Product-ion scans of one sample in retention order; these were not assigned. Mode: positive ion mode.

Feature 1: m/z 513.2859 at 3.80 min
120.081 5
148.061 3
171.150 22
172.153 2
195.113 3
199.145 10
209.093 3
217.134 4
227.103 6
245.114 100
246.117 12
306.145 2
342.182 15
343.185 3
355.161 3
358.212 5
359.211 2
427.270 7
455.265 21
456.269 6
472.293 10
473.295 3
486.271 5

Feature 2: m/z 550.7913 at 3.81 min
133.060 3
136.076 14
155.082 4
183.151 7
213.086 12
217.134 8
230.114 100
231.115 9
235.145 17
245.129 8
252.134 5
263.139 8
337.223 25
338.225 3
360.192 3
365.218 22
366.220 3
399.201 4

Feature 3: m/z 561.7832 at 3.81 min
136.075 24
155.080 8
183.148 9
199.143 5
213.086 11
217.132 34
218.133 9
227.103 11
229.155 4
230.114 100
231.117 13
235.145 35
236.153 6
245.126 23
246.126 8
263.139 19
300.155 5
337.223 14
338.223 10
342.181 6
346.162 6
360.186 4
365.215 20
366.212 4
399.203 4
430.719 7
431.224 7
455.264 8

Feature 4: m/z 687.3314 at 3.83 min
167.081 2
183.150 3
212.103 15
213.122 4
217.082 16
229.154 100
230.157 9
288.119 10
309.147 3
343.198 4
423.221 3
440.250 32
441.249 8
472.207 2
534.225 5
553.329 3
601.259 3
619.275 4
620.276 2
647.300 4
648.308 2

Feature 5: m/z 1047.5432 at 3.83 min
133.089 6
211.152 6
213.120 8
230.111 14
230.161 7
247.134 6
285.125 5
345.139 6
495.247 7
549.281 6
577.283 9
609.328 6
624.292 6
718.406 7
813.919 6
993.427 6
1027.200 7
1045.534 6
1045.981 6
1047.546 100

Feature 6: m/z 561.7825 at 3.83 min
136.075 23
155.083 6
183.150 4
213.087 12
213.122 5
217.133 25
218.140 8
227.108 7
230.114 100
231.114 8
232.119 4
235.145 41
236.144 4
244.127 4
245.126 25
252.091 4
252.135 5
261.125 4
263.138 23
264.142 6
337.227 16
360.192 8
365.216 16
366.219 9
408.197 4
430.726 6
480.253 4
513.269 5

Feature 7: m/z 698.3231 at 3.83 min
183.150 5
186.128 2
211.139 3
212.102 13
215.141 2
217.082 30
229.155 100
230.158 13
232.164 3
244.127 5
288.119 11
289.124 3
326.176 2
343.190 3
344.184 3
383.225 4
385.172 3
423.223 4
440.252 21
441.255 8
462.242 5
534.221 3
553.335 4
555.261 3
590.296 2
590.793 2
619.277 5
698.320 4

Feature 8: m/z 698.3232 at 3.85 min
86.093 3
183.149 6
185.089 4
212.099 3
217.080 32
218.084 6
229.155 100
230.115 8
230.154 22
242.121 5
244.129 4
245.111 3
260.132 3
288.120 18
312.118 5
326.170 3
326.198 6
342.207 3
343.201 3
385.164 4
415.230 3
440.250 28
441.254 5
463.234 4
534.215 6
553.326 3
590.792 3
601.261 3

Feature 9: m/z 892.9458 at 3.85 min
187.115 5
213.119 6
215.134 14
229.154 10
230.113 10
244.140 5
245.069 5
245.110 7
272.163 5
323.170 10
331.167 6
428.215 100
429.219 28
518.267 6
575.282 14
674.344 5
684.356 8
763.574 5
886.489 5
889.455 6

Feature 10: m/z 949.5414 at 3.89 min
104.054 5
191.104 6
199.118 6
213.123 100
214.129 16
226.121 5
230.115 7
283.129 5
312.202 5
326.196 8
346.168 5
397.265 7
428.220 5
527.289 6
589.294 6
625.403 6
653.356 18
654.358 9
686.352 5
708.431 5
946.507 8
947.128 5
947.451 6

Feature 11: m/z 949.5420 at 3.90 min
197.132 5
204.090 3
213.124 100
214.124 11
229.152 5
230.123 4
312.197 7
333.015 4
397.199 3
428.216 7
430.226 3
440.244 7
470.237 4
511.271 3
527.283 6
528.296 4
549.273 4
653.368 11
654.346 10
727.405 4
830.391 4
939.721 4
941.993 3
947.476 5
947.785 4

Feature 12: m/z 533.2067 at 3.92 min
86.101 8
99.057 6
101.029 6
104.053 7
110.071 9
114.096 6
116.074 11
120.083 7
136.085 8
146.027 49
148.026 6
176.110 9
183.148 8
184.044 8
186.131 6
199.143 7
224.139 11
229.071 13
229.155 100
230.164 6
266.145 7
277.017 8
277.065 13
277.202 6
278.076 9
306.117 8
415.168 8
489.250 6

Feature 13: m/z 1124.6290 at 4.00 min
342.170 1
344.182 2
440.246 1
454.230 1
455.265 1
472.236 7
473.247 2
474.250 1
540.327 1
541.327 1
583.261 1
583.323 8
594.323 2
653.399 3
707.414 1
781.463 20
782.460 12
783.469 2
784.460 1
827.426 3
828.443 2
880.535 2
926.497 28
927.505 16
928.497 5
929.530 2
1007.550 1
1124.632 100

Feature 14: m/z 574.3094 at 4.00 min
118.087 18
171.149 100
172.152 17
195.113 13
197.128 12
199.108 31
199.145 97
200.149 9
217.134 14
227.103 40
229.118 12
229.156 15
230.115 55
245.126 18
296.197 10
302.149 10
326.171 10
342.181 11
344.182 77
345.188 22
365.215 12
425.214 9
426.217 21
455.272 12
472.295 9
474.743 86
475.246 58
475.748 14

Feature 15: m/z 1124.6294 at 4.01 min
342.181 1
344.183 2
454.226 1
455.219 1
455.270 1
472.244 6
473.245 1
540.319 1
583.322 5
584.327 2
585.330 1
586.328 1
653.402 3
654.404 1
781.461 24
782.466 12
783.468 3
827.427 2
828.435 1
880.540 1
909.484 1
926.499 32
927.502 18
928.506 5
929.510 1
1124.635 100

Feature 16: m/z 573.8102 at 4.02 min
118.087 11
171.149 77
172.153 12
195.114 11
199.107 28
199.144 97
200.146 9
217.135 11
227.102 63
229.119 10
229.156 11
230.114 17
245.117 9
247.129 10
292.166 9
326.172 10
342.180 12
344.183 99
345.183 20
365.220 9
425.214 7
426.214 16
454.230 8
455.265 23
472.288 7
474.745 100
475.247 54
475.752 18

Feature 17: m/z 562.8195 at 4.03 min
101.071 5
118.086 12
171.149 58
172.152 7
199.108 40
199.144 42
200.147 6
217.134 6
227.102 58
228.105 7
229.117 12
245.116 24
247.128 9
292.165 12
326.170 21
342.181 18
343.184 5
344.181 100
345.185 17
358.211 6
427.270 7
454.225 5
455.264 31
456.269 9
472.291 14
486.270 10
555.326 11
556.332 5

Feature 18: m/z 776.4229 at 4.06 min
101.067 6
120.079 5
185.092 8
230.111 12
244.127 22
245.113 100
246.116 15
305.157 6
331.164 5
344.178 11
373.182 5
374.172 5
415.248 5
426.223 5
427.114 5
430.224 6
455.254 5
464.258 5
567.264 5
583.338 11
584.314 6
594.338 5
658.352 5
707.425 11
708.413 7
725.419 13
726.419 9
776.419 8

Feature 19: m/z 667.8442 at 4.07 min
112.116 4
136.080 9
184.075 6
211.148 4
213.163 4
226.122 4
227.104 5
229.158 9
230.111 12
230.156 5
243.144 4
244.128 6
245.109 9
246.118 5
251.120 4
263.138 10
268.172 4
280.176 4
326.206 4
341.183 14
342.175 7
378.137 4
383.224 5
403.194 5
473.276 100
474.281 12
566.263 4
622.026 7

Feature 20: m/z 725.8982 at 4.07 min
120.080 7
157.101 6
185.088 6
187.109 7
213.122 8
226.115 8
229.151 7
230.115 19
244.136 12
245.112 100
246.110 8
276.111 7
296.194 8
342.176 11
344.190 7
356.165 7
373.172 13
395.268 6
428.207 14
440.255 6
583.334 13
584.337 6
589.324 7
606.345 12
624.390 22
625.372 13
683.374 5
722.415 7

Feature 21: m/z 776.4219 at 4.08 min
213.129 7
215.138 4
229.155 4
230.112 11
242.152 4
244.128 8
245.114 100
246.116 8
247.122 5
296.189 4
331.162 7
342.182 4
366.173 4
373.176 4
425.755 4
430.236 6
453.215 4
464.219 5
527.292 5
583.333 13
584.310 4
626.360 9
627.349 6
707.413 10
708.382 5
708.412 5
725.419 46
726.420 19

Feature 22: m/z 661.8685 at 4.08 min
84.048 3
86.092 3
101.072 3
116.069 6
148.062 3
227.102 3
228.130 3
230.110 5
242.157 3
244.125 4
245.115 100
246.119 15
296.195 3
342.186 3
344.185 3
355.164 5
356.138 3
356.160 3
373.175 4
397.259 11
398.244 3
401.258 3
455.269 7
468.318 5
496.318 14
497.310 8
583.327 14
584.331 6

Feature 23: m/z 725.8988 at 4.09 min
84.045 3
120.068 4
187.106 4
197.126 5
213.121 5
229.152 7
230.113 15
244.128 10
245.112 100
246.114 10
247.122 4
342.182 5
393.734 3
395.277 4
455.271 4
472.281 4
525.298 4
525.327 6
540.848 4
583.318 15
584.326 10
594.307 4
606.366 4
607.365 6
624.359 20
625.381 4
722.356 3
724.381 3

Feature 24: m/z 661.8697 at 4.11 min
169.137 2
227.103 4
230.116 4
231.114 3
242.147 4
245.114 100
246.117 13
247.118 2
298.180 3
342.180 3
344.180 3
355.161 4
373.173 2
397.246 8
398.248 4
455.258 4
472.291 3
496.311 8
583.326 12
584.324 3

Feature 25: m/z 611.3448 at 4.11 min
86.097 4
110.073 4
116.069 4
130.052 4
136.076 4
156.068 4
173.128 4
197.127 7
201.125 11
211.150 4
213.122 4
217.133 6
229.155 6
235.152 6
241.085 4
244.136 10
245.112 100
246.103 6
246.125 8
296.198 12
300.206 4
342.177 4
344.188 7
365.253 4
395.262 4
482.738 4
583.322 17
584.320 6

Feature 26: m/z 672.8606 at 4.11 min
85.040 3
101.071 4
186.123 3
199.105 8
215.138 3
219.133 3
229.151 8
230.117 7
244.126 3
245.114 100
246.120 16
247.116 3
271.150 3
284.148 3
296.199 6
298.175 5
305.165 3
342.178 8
397.251 9
401.240 3
468.319 4
473.275 42
474.269 8
478.310 3
496.308 11
583.329 5
584.331 3
585.330 3

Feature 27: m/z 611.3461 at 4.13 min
102.074 7
120.081 5
169.131 4
171.155 5
197.129 19
201.122 11
212.101 8
227.103 6
229.154 7
230.113 7
242.148 5
245.082 6
245.114 100
246.117 21
247.118 12
261.156 8
267.137 5
296.199 5
326.209 10
329.141 5
342.184 5
344.174 11
356.147 4
395.257 6
455.270 7
555.344 7
583.326 14
584.320 5

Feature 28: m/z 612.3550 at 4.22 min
171.148 28
172.154 7
199.111 13
199.145 100
200.150 7
212.107 7
227.104 28
228.104 15
229.116 9
229.156 6
245.112 37
287.152 13
296.195 7
298.202 8
326.164 13
342.182 11
344.182 73
345.183 23
395.265 9
396.262 7
427.272 8
455.257 11
472.239 9
492.312 6
555.353 7
558.015 7
583.318 34
584.315 7

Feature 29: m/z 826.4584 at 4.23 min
86.092 6
209.095 6
227.107 17
230.111 5
244.124 9
245.116 15
296.211 6
316.149 5
326.207 6
332.176 5
344.180 100
345.185 21
346.177 6
430.229 6
455.222 7
472.243 6
473.241 6
527.279 8
583.316 9
584.328 9
599.319 6
626.372 10
681.398 6
707.407 12
708.402 8
725.423 43
726.417 23
730.646 6

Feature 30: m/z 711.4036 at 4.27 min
86.098 4
101.072 6
199.108 10
227.103 23
228.107 4
229.120 3
229.152 3
230.116 2
242.149 5
245.128 3
247.126 5
298.171 5
326.169 4
327.184 2
342.174 2
344.179 100
345.184 13
346.190 5
395.266 3
397.236 7
454.236 4
455.259 4
468.319 2
496.312 21
497.326 4
583.320 13
584.320 3
682.402 2

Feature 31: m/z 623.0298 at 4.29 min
248.978 4
269.936 4
287.948 5
289.944 7
290.926 4
291.941 4
292.923 4
331.954 10
351.960 10
353.954 5
373.965 4
393.971 20
395.968 5
413.980 15
415.974 12
455.987 23
457.986 6
475.994 20
477.990 45
478.986 6
540.007 99
541.010 14
558.017 34
559.014 4
623.032 100

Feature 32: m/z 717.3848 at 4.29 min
169.132 3
227.103 8
245.113 100
246.116 18
268.204 4
310.146 5
342.180 5
344.181 8
345.182 5
381.207 8
395.255 3
409.207 22
410.212 5
455.262 5
472.294 3
480.282 7
481.281 4
498.549 3
508.281 32
509.280 12
510.284 5
555.338 3
583.326 18
584.326 10
607.343 15
608.348 5
682.387 3
714.364 3

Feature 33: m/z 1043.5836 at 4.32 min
101.068 4
230.114 6
245.114 100
246.117 17
247.119 5
332.143 4
373.167 6
425.153 4
539.247 4
554.333 6
827.433 28
828.439 12
865.477 5
962.862 4
978.240 4

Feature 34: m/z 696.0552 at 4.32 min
116.064 5
159.088 6
171.146 6
200.139 36
207.024 5
213.130 7
215.142 11
219.127 5
228.134 33
229.138 11
230.112 7
244.129 11
245.113 100
246.115 22
247.109 14
248.099 7
327.208 7
346.152 5
373.176 12
455.256 10
486.279 8
522.474 5
539.255 5
583.320 21
584.321 14
638.367 6

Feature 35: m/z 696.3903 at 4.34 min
129.099 3
169.132 3
172.106 2
200.140 16
201.144 3
227.104 5
228.133 15
230.117 3
242.158 2
245.113 100
246.112 8
280.199 4
314.191 4
342.185 2
344.171 4
373.181 3
395.260 2
399.242 2
427.267 3
455.266 5
472.299 3
565.340 2
583.322 19
584.336 11
585.342 4
620.342 3
622.036 4
682.370 4

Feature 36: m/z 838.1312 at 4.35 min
101.072 6
198.125 5
229.152 6
230.118 7
242.160 5
245.112 100
246.117 11
357.143 5
455.254 6
583.328 14
585.316 6
636.337 7
644.024 6
653.362 14
654.356 9
682.427 6
684.388 6
760.463 6

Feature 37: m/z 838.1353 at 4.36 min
148.058 3
173.128 4
215.143 4
222.093 3
227.107 6
245.114 100
246.113 11
296.216 3
298.177 3
373.171 5
398.242 3
425.775 3
427.237 3
453.242 5
455.263 4
472.289 10
572.359 3
583.321 16
584.324 9
585.324 3
635.368 3
638.353 7
653.361 21
654.371 7
720.164 3
775.984 3
827.431 6
828.443 4

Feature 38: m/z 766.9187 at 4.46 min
197.127 3
227.103 13
228.107 4
229.151 5
310.136 9
326.167 9
344.182 91
345.193 13
346.188 5
381.212 11
395.267 7
409.208 55
410.209 12
455.253 6
472.236 4
472.311 3
480.283 12
481.287 6
508.275 100
509.276 30
510.290 4
579.341 8
583.328 44
584.326 19
607.345 44
608.345 24
609.359 4
682.398 4

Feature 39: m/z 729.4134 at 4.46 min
86.097 8
130.062 5
167.081 6
184.154 5
200.140 40
213.124 8
215.141 9
222.135 5
227.104 20
228.135 26
314.180 7
326.166 7
342.171 8
344.180 100
345.192 8
355.167 6
368.704 5
440.238 5
442.262 5
454.235 6
455.267 9
468.281 5
473.265 6
580.851 6
583.323 28
584.325 8
623.808 6
638.362 6

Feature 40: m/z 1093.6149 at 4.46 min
132.989 5
227.099 5
344.185 100
345.183 21
472.232 19
512.250 5
585.340 7
586.325 7
895.071 6
926.492 27
927.502 23
928.503 6

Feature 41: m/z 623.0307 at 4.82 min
125.990 4
269.938 4
287.949 5
311.945 4
331.954 11
333.951 4
351.961 7
353.958 5
393.970 20
413.977 13
415.972 13
416.957 4
455.987 20
457.980 6
475.992 22
477.989 35
478.983 4
540.006 92
541.009 15
558.015 32
559.018 7
623.032 100

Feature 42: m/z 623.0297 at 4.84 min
269.937 5
287.947 5
291.939 4
331.955 8
351.959 6
353.954 4
393.970 17
395.969 5
413.976 11
415.975 13
455.990 18
457.985 7
475.994 19
477.990 35
478.986 4
540.008 91
541.008 14
558.017 33
559.020 3
623.033 100

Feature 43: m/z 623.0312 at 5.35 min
125.990 3
289.941 4
290.929 4
291.938 4
311.943 4
331.951 9
333.948 4
351.958 8
354.936 4
393.969 19
413.972 11
415.970 14
455.985 17
457.981 7
475.990 22
477.988 36
478.992 4
540.004 100
541.003 10
558.016 25
559.016 3
623.030 96

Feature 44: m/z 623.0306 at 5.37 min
269.936 6
289.942 7
290.928 3
291.940 4
331.954 10
351.961 7
353.956 5
371.968 4
373.962 4
393.971 23
395.971 5
413.979 11
415.977 13
416.958 4
455.986 20
457.984 5
475.994 20
477.989 46
478.987 5
540.007 88
541.008 13
558.015 34
559.017 5
623.032 100

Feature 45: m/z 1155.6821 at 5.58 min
155.072 4
192.099 2
502.324 2
578.341 4
595.234 2
595.304 7
600.320 100
601.329 35
602.326 4
879.980 2
881.525 3
1143.181 3
1151.674 2
1155.684 30

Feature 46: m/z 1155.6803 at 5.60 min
155.066 5
539.347 4
556.364 3
578.354 3
579.349 3
595.321 5
596.320 3
597.294 3
598.327 6
600.329 100
601.335 39
602.327 6
1152.671 3
1155.686 25

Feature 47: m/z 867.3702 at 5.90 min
207.010 6
249.141 6
298.181 5
453.165 100
454.165 25
455.167 18

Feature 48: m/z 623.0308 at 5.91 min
245.934 4
269.936 4
287.946 4
289.942 7
290.928 4
291.943 4
329.958 5
331.954 9
351.961 9
353.955 7
373.960 5
393.971 21
413.979 13
415.974 14
455.987 16
457.979 6
475.992 19
476.997 4
477.988 47
478.988 5
540.005 93
541.010 12
558.016 31
623.031 100

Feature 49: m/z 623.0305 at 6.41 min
125.991 5
269.937 4
289.943 4
331.955 15
333.951 4
351.961 7
353.951 4
393.970 21
395.959 4
413.975 12
415.975 11
416.959 4
455.986 23
457.988 7
475.994 15
477.989 36
478.989 5
540.007 100
541.010 15
558.018 31
559.022 6
623.033 98

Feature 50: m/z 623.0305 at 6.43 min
269.935 5
287.944 4
289.944 5
331.952 11
351.959 9
353.950 5
373.964 5
393.972 18
413.971 17
415.973 14
455.985 17
457.982 6
475.990 25
477.986 40
478.982 5
540.003 97
541.005 10
558.014 30
623.028 100

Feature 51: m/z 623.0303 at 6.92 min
125.992 4
168.003 4
248.983 4
287.948 6
289.945 5
290.927 5
331.953 9
336.952 3
351.959 6
353.955 5
373.960 4
393.970 19
395.968 4
411.985 4
413.977 15
415.977 13
455.987 21
457.983 6
475.994 21
477.989 34
478.990 4
540.007 100
541.015 9
558.016 31
623.032 88

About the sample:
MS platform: maXis
Time: 12 h
Setting: bioreactor
Treatment: Phenalanocholic acid
Project: Bile Acid Bioreactor Samples
Tags: Bile Acids
